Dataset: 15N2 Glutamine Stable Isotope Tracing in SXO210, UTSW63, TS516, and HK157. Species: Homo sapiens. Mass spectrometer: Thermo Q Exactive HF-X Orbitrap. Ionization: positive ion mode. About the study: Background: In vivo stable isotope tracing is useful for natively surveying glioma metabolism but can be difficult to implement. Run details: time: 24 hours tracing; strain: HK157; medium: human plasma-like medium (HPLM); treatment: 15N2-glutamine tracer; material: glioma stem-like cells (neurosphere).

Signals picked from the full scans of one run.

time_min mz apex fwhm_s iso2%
9.19 543.048 1.6e5 6 -
9.19 326.982 1.3e5 12 -
9.19 602.985 8.7e4 8 -
9.19 358.930 8.0e4 9 -
9.19 116.011 7.0e4 6 -
9.19 376.969 6.1e4 8 -
9.19 440.932 5.2e4 8 -
9.19 202.957 4.4e4 8 -
9.19 145.049 4.4e4 12 -
9.19 290.268 3.8e4 21 -
9.19 624.995 3.7e4 5 -
9.19 91.039 2.9e4 7 -
9.19 632.025 2.9e4 11 -
9.19 198.943 2.6e4 8 -
9.19 629.011 2.5e4 5 -
9.19 591.074 2.5e4 7 -
9.19 400.914 2.3e4 8 -
9.19 230.247 2.2e4 38 -
9.20 97.028 2.4e5 8 -
9.20 342.956 2.2e5 9 -
9.20 565.029 2.2e5 6 -
9.20 140.010 2.1e5 8 -
9.20 136.062 1.7e5 16 -
9.20 301.042 1.3e5 15 -
9.20 176.961 1.3e5 8 -
9.20 382.977 1.1e5 11 -
9.20 581.003 1.1e5 8 -
9.20 587.011 1.0e5 6 -
9.20 398.951 8.7e4 11 -
9.20 424.959 4.2e4 9 -
9.20 127.039 3.9e4 9 -
9.20 424.947 3.7e4 13 -
9.20 402.966 3.6e4 7 -
9.20 484.275 3.4e4 14 -
9.20 72.081 3.2e4 13 -
9.20 175.119 3.0e4 13 -
9.20 225.015 2.9e4 6 -
9.20 235.092 2.9e4 11 -
9.20 494.105 2.8e4 6 -
9.20 484.116 2.4e4 6 -
9.20 118.110 2.3e4 36 -
9.20 502.925 2.3e4 11 -
9.20 179.048 2.1e4 8 -
9.22 285.069 3.0e5 31 -
9.22 148.060 1.8e5 7 -
9.22 450.017 5.7e4 18 -
9.22 386.991 4.9e4 9 -
9.22 144.982 3.9e4 32 -
9.22 280.935 3.2e4 8 -
9.22 408.973 3.1e4 9 -
9.22 462.943 3.1e4 8 -
9.22 82.052 3.0e4 28 -
9.22 157.170 2.8e4 19 -
9.22 118.064 2.8e4 40 -
9.22 109.028 2.8e4 7 -
9.22 368.028 2.4e4 40 -
9.22 164.092 2.2e4 12 -
9.22 113.034 2.2e4 6 -
9.24 352.116 6.0e4 11 -
9.24 190.071 2.8e4 30 -
9.24 471.999 2.4e4 12 -
9.26 136.062 1.3e5 5 -
9.26 174.896 2.9e4 38 -
9.26 374.098 2.8e4 8 -
9.28 349.007 1.4e5 13 -
9.28 158.922 1.1e5 31 -
9.28 305.017 1.1e5 14 -
9.28 180.903 1.0e5 20 -
9.28 326.999 4.5e4 12 -
9.30 242.641 2.0e5 12 -
9.30 201.964 4.1e4 14 -
9.30 370.989 3.3e4 9 -
9.32 260.906 3.5e4 68 -
9.32 300.084 3.4e4 8 -
9.32 1032.359 2.7e4 16 -
9.34 142.948 1.6e5 26 -
9.34 202.107 4.5e4 9 -
9.34 437.133 3.4e4 7 -
9.36 258.881 2.9e4 28 -
9.36 121.101 2.2e4 36 -
9.38 164.930 1.1e5 35 -
9.38 271.016 3.7e4 16 -
9.38 246.921 2.8e4 22 -
9.38 122.089 2.5e4 8 -
9.38 202.886 2.4e4 43 -
9.38 297.008 2.3e4 12 -
9.38 206.055 2.1e4 13 -
9.40 427.094 3.1e5 8 -
9.40 290.999 1.0e5 14 -
9.40 204.051 5.6e4 14 -
9.40 471.057 4.3e4 8 -
9.40 290.145 3.1e4 9 -
9.40 312.981 3.0e4 11 -
9.40 105.074 2.2e4 20 -
9.42 449.076 1.2e5 9 -
9.42 236.017 6.3e4 14 -
9.42 465.050 6.3e4 8 -
9.42 220.925 6.0e4 33 -
9.42 187.025 3.4e4 9 -
9.42 487.032 3.1e4 8 -
